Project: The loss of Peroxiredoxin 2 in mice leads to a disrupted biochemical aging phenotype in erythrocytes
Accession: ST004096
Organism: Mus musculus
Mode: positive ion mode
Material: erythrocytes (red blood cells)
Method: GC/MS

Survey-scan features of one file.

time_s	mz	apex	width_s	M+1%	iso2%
583	91.1	7.4e4	2	-	-
583	125.3	7.1e4	1	-	-
583	92.9	6.6e4	2	-	-
583	143.1	3.4e5	1	-	-
583	71.2	3.4e5	1	-	-
583	243.3	3.2e5	1	12	-
583	61.1	3.2e5	1	10	6
583	98.1	3.2e5	1	-	-
583	201.2	3.1e5	1	-	-
583	59.1	3.0e5	1	-	-
583	185.2	3.0e5	1	23	-
583	115.0	2.6e5	2	-	-
583	97.2	2.5e5	1	-	-
583	58.1	1.8e5	2	-	-
583	159.2	1.8e5	1	14	16
583	105.1	1.8e5	1	-	-
583	127.3	1.8e5	1	-	-
583	111.1	1.7e5	1	-	-
583	84.1	1.7e5	1	-	-
583	268.9	1.7e5	1	-	-
583	89.0	1.7e5	1	-	-
583	54.2	1.6e5	1	-	-
583	171.0	1.6e5	1	-	-
583	226.7	1.6e5	1	-	-
583	70.1	1.6e5	2	-	-
583	101.0	1.3e5	1	-	-
583	53.1	1.3e5	1	-	-
583	79.1	1.2e5	1	-	-
583	68.0	1.2e5	2	-	-
583	85.1	1.1e5	1	-	-
583	82.3	1.0e5	1	-	-
583	60.2	9.4e4	1	-	-
583	86.1	9.3e4	1	-	-
583	66.3	8.2e4	2	-	-
583	202.2	7.9e4	1	-	-
583	87.2	7.2e4	2	-	-
583	88.2	7.0e4	1	-	-
583	173.3	6.7e4	1	-	-
583	267.3	1.2e5	2	-	-
583	93.2	8.5e4	2	-	-
